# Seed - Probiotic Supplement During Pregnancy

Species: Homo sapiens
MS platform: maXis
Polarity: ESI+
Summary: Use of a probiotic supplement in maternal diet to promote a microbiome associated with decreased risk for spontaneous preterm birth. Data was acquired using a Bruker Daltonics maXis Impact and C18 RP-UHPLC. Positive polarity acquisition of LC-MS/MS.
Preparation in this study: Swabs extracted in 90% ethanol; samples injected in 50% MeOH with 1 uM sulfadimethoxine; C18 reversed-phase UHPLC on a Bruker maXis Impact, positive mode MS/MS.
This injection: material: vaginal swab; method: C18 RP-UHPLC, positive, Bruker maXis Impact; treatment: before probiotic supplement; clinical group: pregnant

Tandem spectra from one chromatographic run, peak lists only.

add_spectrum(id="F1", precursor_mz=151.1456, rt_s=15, masses=[58.0693, 59.0751, 76.0782, 80.0263, 84.0462, 93.0094, 106.0427, 110.0360, 110.0592, 110.9760, 119.0394, 133.0543, 134.0480, 135.0320, 136.0378], heights=[518, 496, 5507, 915, 362, 433, 393, 3249, 460, 750, 433, 455, 585, 9999, 353])

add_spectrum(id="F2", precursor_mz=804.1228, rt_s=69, masses=[165.0888, 181.0857, 183.0367, 183.1011, 184.1040, 644.0103], heights=[213, 1661, 150, 9999, 1014, 579])

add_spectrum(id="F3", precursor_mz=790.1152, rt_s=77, masses=[83.0225, 109.0638, 169.0962, 170.0992, 644.0110, 645.0219], heights=[1008, 1539, 9999, 1127, 3415, 423])

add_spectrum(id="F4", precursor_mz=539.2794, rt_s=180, masses=[227.1062, 267.0923, 337.1056, 479.2455, 480.2546], heights=[682, 471, 882, 9999, 2289])

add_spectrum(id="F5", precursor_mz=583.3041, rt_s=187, masses=[267.1581, 268.1601, 337.1059, 337.1639, 338.1104, 426.1225, 523.2715, 524.2773, 525.2797, 558.0100], heights=[9999, 1594, 6020, 486, 1227, 504, 5039, 1553, 1008, 1079])

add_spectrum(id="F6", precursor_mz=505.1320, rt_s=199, masses=[162.0304, 181.0509, 220.0401, 221.0453, 261.1099, 267.1580, 337.1148, 365.0811, 505.1299], heights=[849, 499, 403, 695, 435, 1146, 478, 467, 9999])

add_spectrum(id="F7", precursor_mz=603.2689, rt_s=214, masses=[209.0500, 227.0606, 228.0629, 229.0612, 233.0796, 245.0714, 246.0733, 263.0812, 415.1651, 416.1688, 417.1672, 433.1683], heights=[373, 5649, 413, 180, 169, 4655, 620, 1734, 9999, 2052, 350, 163])

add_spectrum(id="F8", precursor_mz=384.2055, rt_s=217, masses=[133.0904, 276.1171, 359.1796, 382.2235, 384.2040], heights=[323, 344, 340, 382, 9999])

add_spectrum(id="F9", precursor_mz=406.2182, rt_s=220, masses=[89.0609, 105.0379, 119.0903, 177.1135, 207.0641, 233.0764, 259.0891, 277.0943, 403.2182, 403.7130, 406.2186], heights=[420, 190, 133, 145, 190, 202, 348, 180, 166, 651, 9999])

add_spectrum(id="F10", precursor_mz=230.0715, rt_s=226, masses=[77.0403, 93.0030, 95.0519, 100.9923, 105.0352, 106.0387, 117.0030, 118.9837, 119.0027, 145.0193, 145.0875, 147.9853, 149.0609, 150.0640, 160.9925, 161.9955, 162.9921, 163.0296, 164.9886, 165.9962, 179.0034, 179.9727, 180.0068, 182.9970, 184.0067, 197.0133, 198.0188, 215.0229], heights=[1311, 165, 159, 612, 7157, 605, 435, 105, 127, 1099, 114, 1283, 2308, 203, 9999, 746, 145, 428, 107, 742, 5688, 138, 492, 131, 301, 2461, 238, 684])

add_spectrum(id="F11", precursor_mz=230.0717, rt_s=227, masses=[77.0401, 100.9962, 105.0357, 106.0388, 117.0036, 119.0877, 130.0664, 145.0187, 145.0905, 147.9845, 149.0604, 160.9927, 164.9884, 165.9935, 179.0026, 179.9778, 180.0052, 184.0072, 197.0144, 215.0262], heights=[1387, 406, 9999, 523, 790, 476, 267, 563, 690, 1506, 3015, 9106, 273, 590, 6830, 366, 476, 343, 1946, 756])

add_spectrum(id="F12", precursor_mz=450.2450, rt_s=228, masses=[133.0863, 450.2431], heights=[850, 9999])

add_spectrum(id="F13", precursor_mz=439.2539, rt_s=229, masses=[133.0875, 233.0803, 234.0814, 294.1735, 351.1625, 437.2153, 437.2492], heights=[536, 9999, 478, 473, 420, 515, 1409])

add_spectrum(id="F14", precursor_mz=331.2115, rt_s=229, masses=[149.0621, 165.0931, 283.0837, 329.1944, 331.2103], heights=[1011, 1163, 557, 1301, 9999])

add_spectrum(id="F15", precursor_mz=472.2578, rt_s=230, masses=[89.0608, 133.0877, 137.0471, 144.0786, 166.0928, 177.1132, 196.0873, 205.0807, 233.0812, 240.1129, 243.1218, 261.1104, 263.1305, 265.1400, 267.1197, 277.0982, 303.1118, 306.1709, 309.1705, 409.1653, 469.2510, 469.7494, 470.2451, 472.2563], heights=[85, 303, 52, 95, 70, 232, 60, 58, 175, 56, 58, 206, 72, 123, 68, 59, 55, 52, 53, 53, 319, 188, 92, 9999])

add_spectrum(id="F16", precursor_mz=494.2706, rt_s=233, masses=[89.0618, 111.0433, 130.0505, 133.0871, 177.1137, 233.0756, 249.1478, 365.1556, 377.1724, 469.2508, 491.1867, 491.2647, 491.7648, 492.2597, 492.2906, 494.2712], heights=[217, 76, 62, 102, 122, 106, 113, 71, 60, 109, 61, 286, 243, 75, 67, 9999])

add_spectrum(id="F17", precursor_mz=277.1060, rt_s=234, masses=[91.0561, 95.0883, 103.0567, 105.0718, 106.0716, 107.0497, 117.0708, 118.0687, 119.0732, 120.0819, 121.0846, 129.0715, 129.1169, 130.0675, 131.0706, 132.0799, 134.0971, 143.0770, 144.0824, 145.0903, 155.0382, 156.0851, 156.1381, 157.0889, 158.0981, 161.0562, 171.1047, 173.0496, 191.0612, 202.1489, 204.1758, 205.1834, 214.1609, 215.1650, 232.1711, 233.1759], heights=[430, 222, 1047, 769, 159, 440, 245, 524, 2531, 3733, 297, 203, 161, 1413, 190, 363, 260, 255, 543, 227, 536, 173, 213, 262, 297, 320, 241, 362, 304, 210, 533, 168, 3022, 369, 9999, 1136])

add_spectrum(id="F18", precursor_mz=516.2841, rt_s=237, masses=[95.0477, 95.0888, 109.1029, 119.0888, 127.0403, 135.1178, 136.1194, 137.0986, 139.1125, 145.0515, 149.1342, 153.1309, 175.1485, 193.1607, 194.1626, 211.1701, 212.1764, 277.1049, 318.1709, 514.2466, 514.2686, 516.2855], heights=[396, 499, 2237, 760, 1016, 3174, 438, 1114, 443, 489, 1128, 536, 2042, 3501, 396, 3388, 657, 448, 839, 364, 457, 9999])

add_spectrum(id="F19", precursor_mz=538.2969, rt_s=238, masses=[89.0617, 133.0882, 477.2439, 535.2961, 535.7879, 536.2872, 538.2967], heights=[125, 124, 65, 154, 63, 116, 9999])

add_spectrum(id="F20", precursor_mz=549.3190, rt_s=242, masses=[89.0627, 133.0878, 233.0816, 237.1110, 337.1071, 338.1093, 464.2451, 547.2152, 547.2756, 549.3203], heights=[631, 1100, 1269, 2505, 9999, 2179, 543, 638, 625, 604])

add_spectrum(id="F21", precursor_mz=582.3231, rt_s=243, masses=[89.0626, 133.0888, 144.0801, 149.0642, 177.1138, 217.0842, 558.0134, 579.3283, 580.3175, 580.8121, 582.3210], heights=[70, 136, 72, 80, 58, 88, 126, 169, 64, 65, 9999])

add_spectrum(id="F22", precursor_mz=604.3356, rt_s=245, masses=[89.0624, 133.0862, 144.0766, 177.1136, 337.1096, 347.1693, 601.3207, 601.8194, 602.3306, 604.3358], heights=[71, 163, 61, 74, 54, 51, 107, 101, 85, 9999])

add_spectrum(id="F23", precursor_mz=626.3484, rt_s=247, masses=[144.0792, 166.0916, 289.9460, 331.9535, 351.9600, 394.9779, 413.9798, 414.9808, 456.9874, 476.9935, 477.9930, 478.9968, 479.9904, 540.0107, 541.0077, 542.0118, 558.0231, 559.0198, 622.0370, 622.9139, 623.0309, 623.3260, 623.3624, 623.8380, 624.0322, 626.3473], heights=[142, 125, 102, 170, 155, 138, 108, 112, 217, 210, 222, 256, 103, 288, 798, 361, 114, 418, 285, 111, 9999, 136, 137, 162, 2468, 9823])

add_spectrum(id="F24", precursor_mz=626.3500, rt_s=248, masses=[289.9463, 331.9529, 332.9513, 415.9760, 416.9789, 455.9883, 456.9920, 475.9964, 476.9975, 477.9909, 478.9941, 540.0049, 541.0110, 542.0081, 559.0217, 560.0176, 622.0292, 623.0305, 623.3380, 624.0320, 626.3488], heights=[131, 148, 101, 129, 158, 109, 197, 130, 143, 229, 297, 252, 1070, 258, 296, 136, 558, 9999, 158, 2954, 3503])

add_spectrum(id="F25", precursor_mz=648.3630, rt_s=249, masses=[233.0747, 337.1071, 338.1081, 453.1413, 645.3423, 648.3628], heights=[201, 1061, 137, 144, 201, 9999])

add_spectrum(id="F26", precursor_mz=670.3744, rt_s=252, masses=[133.0875, 365.1349, 667.3500, 670.3765], heights=[594, 393, 581, 9999])

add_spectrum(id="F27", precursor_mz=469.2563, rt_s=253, masses=[189.0473, 467.2574, 469.2569], heights=[1402, 8183, 9999])

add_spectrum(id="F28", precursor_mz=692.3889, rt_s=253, masses=[86.0964, 351.2144, 485.2188, 622.0302, 689.3801, 692.3878], heights=[221, 285, 279, 253, 349, 9999])

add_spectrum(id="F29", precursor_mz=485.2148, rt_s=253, masses=[482.2615, 485.2132], heights=[4560, 9999])

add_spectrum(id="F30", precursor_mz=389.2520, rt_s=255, masses=[217.0821, 218.0816, 343.1863, 371.1889, 387.2479, 389.2517], heights=[4541, 558, 260, 272, 377, 9999])

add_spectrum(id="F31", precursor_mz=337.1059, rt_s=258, masses=[253.0822, 335.1846, 337.1073], heights=[325, 9999, 2020])

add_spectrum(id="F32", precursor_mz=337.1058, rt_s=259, masses=[143.0846, 335.1832, 337.1065], heights=[319, 9999, 3020])

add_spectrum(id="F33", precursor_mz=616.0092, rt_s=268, masses=[89.0616, 102.0672, 133.0876, 144.0775, 177.1119, 261.1122, 331.9637, 393.9727, 413.9785, 475.9934, 540.0035, 558.0136, 616.0116], heights=[6664, 1865, 2866, 2961, 5712, 5571, 1794, 2098, 3823, 2820, 9789, 3613, 9999])

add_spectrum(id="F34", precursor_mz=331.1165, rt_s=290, masses=[95.0854, 105.0371, 149.0603, 187.0292, 261.1111, 331.1164], heights=[698, 611, 929, 480, 611, 9999])

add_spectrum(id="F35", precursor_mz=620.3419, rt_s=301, masses=[125.9928, 248.9824, 269.9388, 287.9513, 289.9432, 290.9293, 291.9393, 292.9248, 311.9494, 329.9608, 331.9552, 333.9508, 349.9676, 351.9608, 352.9471, 353.9594, 354.9413, 373.9665, 393.9724, 395.9644, 413.9776, 415.9731, 416.9591, 455.9884, 457.9850, 475.9949, 476.9957, 477.9902, 478.9901, 519.9985, 540.0071, 541.0074, 558.0178, 559.0210, 602.0245, 620.3342], heights=[300, 241, 442, 291, 483, 342, 374, 235, 233, 391, 1213, 313, 246, 670, 247, 417, 278, 361, 2149, 231, 1041, 1233, 226, 1858, 495, 2148, 237, 3164, 559, 227, 9999, 1145, 2912, 366, 249, 440])

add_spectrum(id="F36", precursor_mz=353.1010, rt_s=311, masses=[105.0346, 182.1302, 350.2975, 351.2159, 353.1015], heights=[506, 1069, 408, 1711, 9999])

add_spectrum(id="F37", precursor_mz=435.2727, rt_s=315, masses=[163.0796, 303.0840, 417.2618, 433.2572, 435.2710], heights=[483, 536, 665, 1566, 9999])

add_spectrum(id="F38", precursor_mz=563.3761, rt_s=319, masses=[185.0818, 259.1276, 261.1117, 337.1066, 363.2162, 373.1944, 420.2390, 560.3397, 561.3453, 563.3756], heights=[85, 76, 82, 95, 138, 91, 78, 89, 366, 9999])

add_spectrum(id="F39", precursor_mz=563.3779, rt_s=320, masses=[373.1938, 447.2421, 561.3459, 561.4507, 563.3770], heights=[79, 79, 318, 83, 9999])

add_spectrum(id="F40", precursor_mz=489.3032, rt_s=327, masses=[487.3005, 489.3053], heights=[1095, 9999])
